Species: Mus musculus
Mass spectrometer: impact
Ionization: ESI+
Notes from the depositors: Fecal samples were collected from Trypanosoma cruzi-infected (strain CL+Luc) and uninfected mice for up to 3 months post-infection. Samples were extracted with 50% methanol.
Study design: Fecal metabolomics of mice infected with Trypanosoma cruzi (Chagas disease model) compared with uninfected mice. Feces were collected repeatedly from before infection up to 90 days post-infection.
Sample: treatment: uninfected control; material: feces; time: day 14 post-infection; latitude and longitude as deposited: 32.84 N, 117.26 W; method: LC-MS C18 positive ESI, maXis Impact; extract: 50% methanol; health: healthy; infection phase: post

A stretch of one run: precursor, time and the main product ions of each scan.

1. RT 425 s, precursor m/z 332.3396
240.272=100%|91.060=82%|241.276=12%|
92.063=4%

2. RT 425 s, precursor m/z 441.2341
441.228=100%|149.100=37%|189.129=18%|
165.096=12%|119.090=9%|135.119=8%|
191.109=8%|175.116=8%|151.077=7%|
161.139=7%|145.104=6%|123.124=6%|
133.104=6%|203.146=6%

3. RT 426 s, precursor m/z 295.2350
278.252=100%|110.065=30%|279.254=25%|
250.257=13%|93.076=7%|124.081=5%|
95.091=4%|151.119=4%|133.106=4%|
109.056=4%|251.260=4%|107.091=4%|
123.075=3%|278.207=3%

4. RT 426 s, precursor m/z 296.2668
278.251=100%|110.065=23%|250.255=12%|
279.255=12%

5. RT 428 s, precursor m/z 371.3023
133.105=100%|147.121=95%|215.185=89%|
161.137=87%|135.121=85%|119.090=82%|
107.091=80%|95.092=68%|201.169=68%|
121.105=67%|149.136=63%|145.106=52%|
187.152=50%|261.189=47%

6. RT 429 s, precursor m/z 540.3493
504.330=100%|504.831=80%|131.076=46%|
117.097=40%|505.330=30%|175.136=27%|
133.090=22%|361.181=21%|511.833=21%|
189.118=20%|230.120=16%|511.343=16%|
99.085=15%|103.080=15%

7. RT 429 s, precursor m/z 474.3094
438.290=100%|438.792=51%|131.075=18%|
201.101=16%|165.094=15%|121.105=12%|
439.292=11%|149.101=10%|230.124=9%|
152.036=8%|471.348=8%|139.029=7%|
471.246=7%|281.148=6%

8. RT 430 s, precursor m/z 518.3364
518.329=100%|482.317=11%|515.327=6%|
175.138=4%|184.078=3%|515.369=3%|
516.329=3%|117.096=2%|491.302=2%|
482.808=2%|489.332=2%|516.383=2%|
131.076=2%|489.821=2%

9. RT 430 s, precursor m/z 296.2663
278.251=100%|110.066=19%|250.256=16%|
279.253=8%|81.077=7%|124.082=6%|
79.061=5%|95.092=4%|147.123=4%

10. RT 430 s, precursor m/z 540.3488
504.328=100%|117.095=84%|175.137=72%|
504.832=69%|419.226=55%|511.335=50%|
131.074=49%|538.356=36%|371.239=36%|
511.845=35%|505.827=35%|505.335=31%|
535.312=29%|103.044=26%

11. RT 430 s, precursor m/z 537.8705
511.333=100%|117.097=71%|175.136=70%|
184.077=67%|504.335=65%|535.313=58%|
477.267=58%|103.045=53%|361.184=52%|
511.844=44%|131.078=43%|255.163=33%|
419.231=31%|245.101=31%

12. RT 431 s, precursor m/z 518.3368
515.373=100%|117.097=93%|489.324=86%|
175.137=82%|482.317=78%|515.265=71%|
375.202=70%|515.327=69%|317.161=68%|
491.298=68%|103.045=64%|184.074=59%|
516.335=58%|482.827=52%

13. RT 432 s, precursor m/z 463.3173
151.080=100%|131.074=16%|152.083=13%|
460.332=7%|205.125=6%|191.115=6%|
461.262=6%|103.081=5%|117.096=5%|
149.100=5%|147.121=5%|389.250=5%|
163.154=4%|109.104=4%

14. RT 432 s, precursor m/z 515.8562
514.262=100%|513.349=41%|491.287=36%|
233.182=22%|513.310=21%|255.161=21%|
131.076=19%|117.097=19%|175.138=19%|
259.120=17%|514.317=15%|313.203=15%|
489.328=15%|375.200=15%

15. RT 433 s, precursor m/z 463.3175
151.080=100%|131.076=18%|152.084=13%|
165.096=7%|191.109=7%|460.335=6%|
461.269=6%|149.101=5%|177.094=5%|
163.152=5%|133.108=4%|175.115=4%|
123.086=4%|175.149=4%

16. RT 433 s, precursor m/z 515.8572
514.260=100%|117.096=60%|513.324=46%|
103.045=35%|433.239=34%|489.326=24%|
513.260=22%|313.202=19%|161.102=19%|
375.202=18%|259.128=18%|482.317=18%|
495.341=16%|371.241=15%

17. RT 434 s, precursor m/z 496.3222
184.079=100%|467.812=69%|467.319=66%|
155.014=62%|116.076=56%|117.097=51%|
124.043=42%|460.307=40%|108.092=34%|
175.138=33%|493.326=32%|117.076=32%|
165.094=30%|493.285=30%

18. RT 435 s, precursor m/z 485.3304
483.343=100%|482.331=79%|149.100=68%|
341.305=54%|389.216=40%|151.081=34%|
422.333=33%|310.316=27%|117.096=26%|
413.328=25%|422.843=25%|447.269=23%|
331.182=23%|431.845=21%

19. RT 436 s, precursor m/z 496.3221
467.307=100%|494.347=78%|493.292=69%|
494.301=55%|155.017=50%|331.172=43%|
389.235=42%|371.209=41%|98.989=41%|
447.265=38%|117.060=37%|448.261=35%|
117.096=34%|447.299=34%

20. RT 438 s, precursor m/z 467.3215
317.249=100%|465.296=32%|151.079=16%|
318.250=16%|464.304=9%|149.097=8%|
194.131=8%

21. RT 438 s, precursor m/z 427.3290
151.080=100%|191.109=18%|149.102=14%|
152.083=13%|205.125=8%|339.223=7%|
357.232=7%|135.122=7%|175.117=6%|
147.121=5%|177.093=5%|189.128=4%|
109.105=4%|165.095=4%

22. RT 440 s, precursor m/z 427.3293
151.080=100%|191.110=25%|205.127=11%|
152.083=9%|339.225=8%|165.096=7%|
357.234=6%|135.122=6%|177.095=5%|
123.085=5%|192.113=4%|133.105=3%|
109.105=3%|95.091=3%

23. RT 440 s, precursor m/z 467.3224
317.248=100%|465.299=55%|318.253=24%|
149.102=23%|151.082=21%|167.113=9%|
194.132=8%|173.059=7%|189.133=7%|
242.144=6%|163.154=6%|165.097=6%|
413.346=5%

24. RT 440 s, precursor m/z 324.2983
306.282=100%|95.091=95%|81.075=58%|
109.107=51%|186.225=30%|307.271=29%|
79.060=29%|67.062=27%|121.106=27%|
107.092=24%|123.122=21%|135.122=21%|
133.106=21%|93.075=20%

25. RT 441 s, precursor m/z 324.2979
186.226=100%|95.091=50%|81.076=37%|
306.282=37%|109.106=28%|93.076=17%|
307.267=14%|107.090=14%|184.211=11%|
67.061=11%|133.105=10%|123.122=10%|
79.060=10%|62.068=9%

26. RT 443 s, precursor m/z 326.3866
186.226=100%|187.229=11%|184.210=10%|
95.091=3%

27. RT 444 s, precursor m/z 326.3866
186.226=100%|187.229=11%|184.210=10%

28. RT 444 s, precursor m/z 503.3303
467.312=100%|467.814=53%|131.075=21%|
468.316=19%|501.379=8%|403.232=7%|
500.379=6%|230.120=5%|501.321=5%|
389.257=4%|175.138=4%|443.263=4%|
468.812=4%|201.100=3%

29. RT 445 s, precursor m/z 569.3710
117.097=100%|165.095=85%|540.357=85%|
477.267=59%|103.045=50%|533.356=49%|
535.311=49%|175.136=46%|419.226=38%|
533.859=30%|99.085=25%|331.219=22%|
313.199=22%|361.183=22%

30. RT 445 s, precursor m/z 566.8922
117.096=100%|540.355=61%|165.097=56%|
361.187=52%|103.044=45%|477.271=45%|
303.142=44%|540.862=39%|175.138=37%|
419.226=36%|371.239=32%|563.856=31%|
564.368=30%|565.344=29%

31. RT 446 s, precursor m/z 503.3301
467.311=100%|467.814=64%|468.316=22%|
131.076=15%|501.380=12%|501.326=7%|
103.080=7%|117.098=7%|389.255=6%|
500.377=6%|447.299=6%|165.090=5%|
201.102=5%|467.242=5%

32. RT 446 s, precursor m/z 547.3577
117.095=100%|184.077=92%|523.337=78%|
103.043=72%|518.851=70%|375.197=67%|
433.245=56%|518.344=52%|487.280=50%|
545.363=49%|505.323=44%|317.160=38%|
313.203=38%|491.287=37%

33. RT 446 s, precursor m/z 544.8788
117.095=100%|523.331=79%|175.138=76%|
491.285=76%|487.283=74%|518.342=67%|
433.242=59%|541.847=50%|542.353=47%|
103.044=45%|233.176=43%|511.341=43%|
541.345=42%|104.111=36%

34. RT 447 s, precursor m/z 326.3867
186.226=100%|187.230=11%|184.210=10%

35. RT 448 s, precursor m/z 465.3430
165.095=100%|151.081=17%|294.321=16%|
463.289=15%|427.356=15%|413.337=13%|
166.099=12%|189.133=11%|151.114=11%|
159.120=11%|123.119=10%|428.315=10%|
163.153=10%

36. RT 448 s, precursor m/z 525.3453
184.077=100%|104.113=19%|341.306=12%|
125.004=8%|131.075=6%|496.328=6%|
185.083=5%|117.096=5%|506.361=5%|
86.103=5%|496.837=5%|353.310=4%|
87.052=4%|389.216=4%

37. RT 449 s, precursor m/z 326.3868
186.226=100%|184.210=12%|187.230=11%

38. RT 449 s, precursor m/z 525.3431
525.335=100%|184.078=44%|104.112=9%|
496.335=5%|496.837=5%|389.217=3%|
353.312=2%|86.101=2%|505.296=2%|
331.170=2%|125.006=2%|341.310=2%|
186.083=2%|506.366=2%

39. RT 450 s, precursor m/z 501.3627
501.357=100%|499.376=15%|467.313=15%|
87.050=4%|499.340=4%|466.306=4%|
99.083=4%|131.075=3%|467.815=3%|
307.161=3%|498.360=2%|175.154=2%|
95.092=2%|117.097=2%

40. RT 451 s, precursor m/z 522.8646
184.078=100%|104.113=19%|496.335=14%|
117.097=12%|331.175=9%|131.075=7%|
447.256=7%|117.061=7%|496.835=7%|
520.333=7%|505.299=6%|125.006=6%|
223.113=5%|519.993=5%

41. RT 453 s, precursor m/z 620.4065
131.075=100%|584.384=95%|584.886=66%|
540.007=52%|585.389=49%|353.205=42%|
103.080=31%|617.419=25%|201.101=25%|
175.136=23%|117.096=22%|371.219=21%|
585.891=20%|477.993=16%

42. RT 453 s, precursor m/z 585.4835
279.235=100%|583.359=63%|583.864=45%|
297.247=31%|261.224=23%|280.239=19%|
547.347=18%|131.076=18%|109.106=15%|
135.122=10%|81.076=10%|137.137=10%|
147.122=10%|243.214=10%

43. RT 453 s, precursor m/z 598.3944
562.372=100%|131.075=100%|562.875=66%|
563.373=35%|117.097=26%|81.037=18%|
279.230=17%|563.877=15%|462.270=14%|
103.082=13%|233.184=12%|471.321=12%|
175.138=11%|337.252=10%

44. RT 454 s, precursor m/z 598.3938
562.372=100%|562.874=84%|131.075=69%|
175.136=51%|117.097=47%|563.366=39%|
279.240=24%|569.389=20%|103.083=18%|
462.267=16%|103.043=16%|403.350=15%|
259.145=13%|230.122=12%

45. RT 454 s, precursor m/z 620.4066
584.386=100%|131.076=94%|117.096=87%|
584.886=84%|175.137=66%|540.010=52%|
591.893=39%|591.394=39%|405.211=38%|
108.092=38%|371.225=34%|618.409=33%|
617.401=33%|233.180=28%

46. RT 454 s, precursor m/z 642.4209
469.366=100%|165.095=84%|117.096=26%|
175.137=26%|470.367=21%|606.393=21%|
157.107=19%|613.414=17%|131.076=16%|
233.178=16%|166.098=15%|623.365=15%|
606.896=15%|313.199=14%

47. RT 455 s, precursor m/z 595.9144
175.137=100%|562.372=89%|117.096=64%|
131.075=61%|562.874=46%|569.385=29%|
233.179=27%|462.267=21%|313.202=19%|
103.043=18%|457.327=18%|593.349=16%|
361.181=15%|103.080=15%

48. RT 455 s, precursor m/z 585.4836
279.235=100%|583.358=74%|583.861=42%|
261.225=22%|280.237=18%|297.246=17%|
547.349=16%|131.076=15%|117.096=15%|
123.121=14%|217.200=12%|135.122=12%|
109.107=11%|95.091=11%

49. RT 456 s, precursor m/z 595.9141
117.095=100%|175.136=78%|103.045=42%|
562.371=36%|233.179=36%|593.347=35%|
562.870=34%|569.383=34%|361.185=32%|
457.332=29%|419.226=28%|477.273=24%|
186.127=22%|131.075=22%

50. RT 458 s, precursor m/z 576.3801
117.097=100%|105.075=81%|175.139=62%|
547.362=57%|433.246=56%|491.282=50%|
547.865=45%|375.202=41%|549.333=35%|
253.219=35%|87.050=34%|131.075=34%|
99.086=33%|108.092=31%

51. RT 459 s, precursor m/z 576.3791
117.096=100%|175.138=74%|375.202=70%|
433.246=67%|105.076=60%|253.220=58%|
103.044=48%|547.367=46%|217.199=45%|
121.104=39%|491.286=37%|549.326=35%|
157.127=34%|235.209=31%

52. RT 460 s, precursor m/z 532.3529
496.333=100%|496.834=53%|131.075=23%|
497.330=12%|117.096=7%|497.842=6%|
99.086=6%|132.076=5%|461.267=4%|
530.350=4%|189.122=4%|345.194=4%|
529.348=3%|403.232=3%

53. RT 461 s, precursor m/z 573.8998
117.096=100%|547.365=80%|175.139=70%|
375.198=49%|317.160=42%|433.241=39%|
540.361=38%|87.049=37%|105.077=36%|
491.290=35%|547.866=32%|571.398=32%|
313.203=30%|217.200=28%

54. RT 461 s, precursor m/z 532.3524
496.333=100%|496.833=60%|131.074=25%|
497.335=20%|117.096=11%|175.138=11%|
497.831=8%|105.076=6%|233.181=5%|
108.089=5%

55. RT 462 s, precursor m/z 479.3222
479.315=100%|327.196=15%|395.261=10%|
165.095=9%|187.041=5%|306.286=5%|
135.123=4%|119.093=4%|396.276=3%|
166.097=3%

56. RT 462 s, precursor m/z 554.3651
554.357=100%|525.355=5%|525.857=3%|
313.275=3%|145.090=3%|175.137=3%|
117.096=2%|447.260=2%|331.180=2%|
313.202=2%|117.060=2%|505.292=2%|
389.228=2%|87.050=1%

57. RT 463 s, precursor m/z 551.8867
117.096=100%|525.357=99%|525.857=88%|
233.180=77%|175.137=71%|117.058=54%|
505.298=49%|313.277=43%|313.204=42%|
145.088=39%|389.217=37%|447.261=37%|
115.080=30%|157.128=30%

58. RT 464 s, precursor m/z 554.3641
554.357=100%|525.352=5%|389.217=3%|
505.300=3%|313.279=3%|145.090=3%|
447.262=2%|117.095=2%|525.858=2%|
117.060=2%|331.178=2%|175.137=2%|
313.204=1%|131.076=1%

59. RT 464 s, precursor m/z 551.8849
117.095=100%|525.355=97%|389.216=82%|
447.258=45%|313.277=42%|175.136=42%|
117.059=40%|505.298=39%|99.087=30%|
525.856=28%|389.261=28%|313.203=27%|
331.175=26%|115.083=24%

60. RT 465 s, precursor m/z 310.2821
278.251=100%|250.259=11%|279.253=11%|
121.034=9%|110.065=8%|93.076=7%|
119.089=6%|251.262=6%|167.038=6%|
149.139=6%

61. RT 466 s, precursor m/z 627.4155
131.075=100%|591.891=95%|591.390=80%|
175.137=58%|117.095=46%|592.393=44%|
317.178=33%|99.085=24%|598.396=24%|
335.191=22%|233.177=19%|419.225=17%|
103.081=16%|624.380=15%

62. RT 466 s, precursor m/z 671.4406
117.097=100%|175.137=56%|642.920=28%|
131.074=23%|623.361=22%|642.421=21%|
233.180=20%|157.127=17%|157.108=15%|
389.255=13%|108.091=12%|235.123=12%|
603.406=12%|635.925=12%

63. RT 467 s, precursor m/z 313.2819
95.091=100%|81.076=65%|109.107=58%|
133.106=56%|121.106=49%|107.091=47%|
83.092=46%|135.122=43%|93.076=38%|
147.122=33%|97.106=32%|149.138=30%|
119.091=30%|123.121=30%

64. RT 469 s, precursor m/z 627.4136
117.097=100%|175.137=52%|419.226=47%|
361.189=38%|598.403=37%|477.265=36%|
103.044=33%|598.904=31%|186.129=28%|
233.180=27%|157.129=27%|317.184=26%|
389.254=25%|593.355=24%

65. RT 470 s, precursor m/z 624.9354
622.030=100%|117.096=40%|175.137=23%|
623.032=18%|103.045=13%|535.309=11%|
233.177=11%|540.007=11%|598.401=10%|
419.226=8%|157.109=8%|313.201=8%|
157.128=7%|361.183=7%

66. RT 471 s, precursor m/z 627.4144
117.096=100%|175.136=73%|419.226=59%|
593.349=58%|535.311=46%|598.400=44%|
477.266=41%|371.247=38%|361.184=37%|
103.044=37%|313.204=36%|598.902=35%|
233.179=34%|389.252=33%

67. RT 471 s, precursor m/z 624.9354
622.029=100%|117.096=26%|175.138=21%|
598.400=16%|540.008=13%|389.254=11%|
419.226=11%|361.186=10%|623.031=10%|
99.086=9%|535.315=9%|598.904=9%|
313.203=9%|233.178=8%

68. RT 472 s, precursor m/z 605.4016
165.095=100%|117.096=50%|433.241=40%|
576.390=33%|175.138=32%|375.204=28%|
491.285=26%|549.327=26%|103.044=24%|
576.888=22%|233.179=18%|389.253=18%|
313.200=16%|99.087=15%

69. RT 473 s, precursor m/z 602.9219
117.096=100%|165.096=90%|175.137=86%|
103.045=66%|375.203=62%|576.891=59%|
233.178=54%|576.383=50%|433.237=50%|
491.285=45%|108.092=44%|601.403=39%|
317.163=39%|115.081=36%

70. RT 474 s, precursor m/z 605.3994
165.096=100%|117.096=53%|175.136=47%|
576.391=41%|103.044=39%|603.410=33%|
433.246=32%|233.182=32%|157.109=32%|
115.082=30%|603.332=30%|491.283=26%|
339.297=25%|549.330=25%

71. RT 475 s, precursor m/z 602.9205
165.096=100%|117.095=82%|175.135=66%|
103.043=59%|99.086=55%|599.394=51%|
433.236=49%|115.081=49%|375.203=49%|
599.905=45%|121.104=44%|389.257=40%|
161.088=40%|576.384=39%

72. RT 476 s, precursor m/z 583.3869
554.375=100%|117.097=57%|175.138=57%|
145.090=53%|554.882=44%|447.262=42%|
389.218=41%|339.291=35%|117.060=29%|
157.130=25%|331.210=22%|563.335=22%|
313.200=21%|301.159=20%

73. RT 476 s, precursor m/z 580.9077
554.373=100%|175.139=69%|554.881=55%|
563.350=54%|117.093=50%|389.220=44%|
339.293=41%|117.059=35%|301.157=31%|
146.064=28%|157.110=28%|505.296=28%|
313.206=26%|115.082=24%

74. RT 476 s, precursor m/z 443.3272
151.080=100%|149.101=34%|191.110=25%|
205.126=12%|152.083=9%|95.091=6%|
147.119=5%|165.095=5%|192.114=5%|
177.094=4%|109.107=4%|189.094=4%|
133.105=3%|121.105=3%

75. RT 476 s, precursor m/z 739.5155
263.143=100%|459.360=86%|120.086=60%|
86.102=57%|737.487=53%|737.989=45%|
116.075=36%|460.364=35%|233.169=22%|
264.146=18%|346.277=18%|261.164=16%|
364.288=15%|477.373=14%

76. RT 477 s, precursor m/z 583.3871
554.376=100%|117.096=70%|505.305=62%|
447.260=56%|554.875=54%|175.138=47%|
117.061=47%|389.216=45%|339.294=45%|
563.341=36%|145.088=32%|301.157=27%|
447.298=26%|233.179=23%

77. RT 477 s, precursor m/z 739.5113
737.487=100%|737.987=81%|263.143=68%|
459.361=62%|86.102=40%|120.086=38%|
116.076=31%|460.365=18%|233.170=17%|
346.276=16%|117.096=13%|261.163=13%|
264.145=12%|364.287=11%

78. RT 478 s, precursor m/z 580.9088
554.375=100%|117.097=79%|563.347=54%|
175.138=51%|389.220=51%|447.261=41%|
117.061=40%|301.154=35%|554.883=31%|
145.093=27%|331.171=27%|447.299=26%|
313.195=25%|118.098=24%

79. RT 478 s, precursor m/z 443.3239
151.079=100%|191.113=29%|149.101=23%|
165.095=17%|205.126=17%|177.096=12%|
152.084=12%|135.122=10%|109.108=8%|
121.101=6%|95.090=6%|161.138=6%|
217.123=5%|441.291=5%

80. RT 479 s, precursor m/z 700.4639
117.096=100%|175.138=79%|233.179=57%|
333.152=42%|157.108=37%|389.256=34%|
681.408=34%|186.128=32%|391.198=32%|
623.369=32%|313.203=29%|449.240=29%|
115.080=27%|507.278=27%

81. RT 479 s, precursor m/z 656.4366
117.095=100%|131.075=86%|175.138=79%|
233.178=54%|627.422=46%|620.409=43%|
419.229=39%|157.127=38%|593.352=37%|
81.037=36%|103.044=34%|313.202=33%|
361.186=31%|176.141=30%

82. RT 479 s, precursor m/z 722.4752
117.095=100%|175.136=79%|377.182=40%|
389.253=37%|99.086=37%|233.177=35%|
609.344=30%|157.106=30%|186.129=28%|
157.127=25%|719.493=25%|133.092=25%|
435.224=24%|667.392=23%

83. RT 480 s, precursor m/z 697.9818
117.095=100%|175.137=99%|694.462=74%|
103.043=60%|233.178=59%|391.199=50%|
157.126=49%|694.965=46%|87.051=43%|
108.091=43%|389.255=42%|115.080=36%|
333.156=36%|331.211=35%

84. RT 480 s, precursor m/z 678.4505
117.096=100%|175.137=81%|233.178=52%|
405.211=45%|463.258=39%|131.075=38%|
313.201=38%|186.126=31%|579.348=30%|
103.045=30%|521.295=29%|157.111=29%|
108.090=28%|87.049=28%

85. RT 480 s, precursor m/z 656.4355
175.137=100%|117.096=96%|103.043=43%|
651.393=38%|313.202=36%|447.296=34%|
157.108=33%|361.182=33%|535.306=33%|
593.354=33%|233.179=32%|389.250=32%|
186.129=31%|627.428=31%

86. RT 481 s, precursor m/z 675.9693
117.096=100%|175.138=86%|233.178=37%|
87.050=27%|579.335=27%|463.255=27%|
649.433=25%|186.127=24%|103.044=24%|
672.443=23%|157.130=23%|521.288=22%|
637.386=22%|347.169=21%

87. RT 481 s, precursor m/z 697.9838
694.462=100%|117.096=97%|175.137=63%|
694.967=42%|103.044=30%|157.126=29%|
391.198=25%|449.234=24%|389.255=23%|
291.220=22%|693.960=21%|507.280=20%|
313.196=19%|233.178=18%

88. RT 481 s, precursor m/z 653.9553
117.096=100%|175.137=65%|233.176=35%|
419.224=31%|651.392=30%|157.125=29%|
99.085=27%|103.042=26%|627.421=25%|
87.050=25%|627.926=24%|361.186=24%|
652.396=20%|535.308=19%

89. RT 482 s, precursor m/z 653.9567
117.096=100%|175.137=67%|103.045=44%|
233.177=40%|627.423=37%|361.188=35%|
157.126=34%|651.396=33%|99.086=33%|
108.090=28%|535.307=28%|593.351=28%|
186.129=26%|447.296=25%

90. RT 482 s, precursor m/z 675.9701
117.095=100%|175.138=68%|672.451=56%|
233.177=54%|103.044=38%|521.294=34%|
672.954=33%|389.251=28%|637.375=28%|
463.255=26%|87.050=26%|131.075=25%|
186.129=24%|673.448=22%

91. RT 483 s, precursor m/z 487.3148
197.084=100%|198.088=14%|231.105=10%|
237.115=10%|151.079=9%|235.100=9%|
219.104=8%|123.123=8%|109.106=8%|
181.086=7%|133.107=6%|223.098=6%|
485.369=6%|131.090=6%
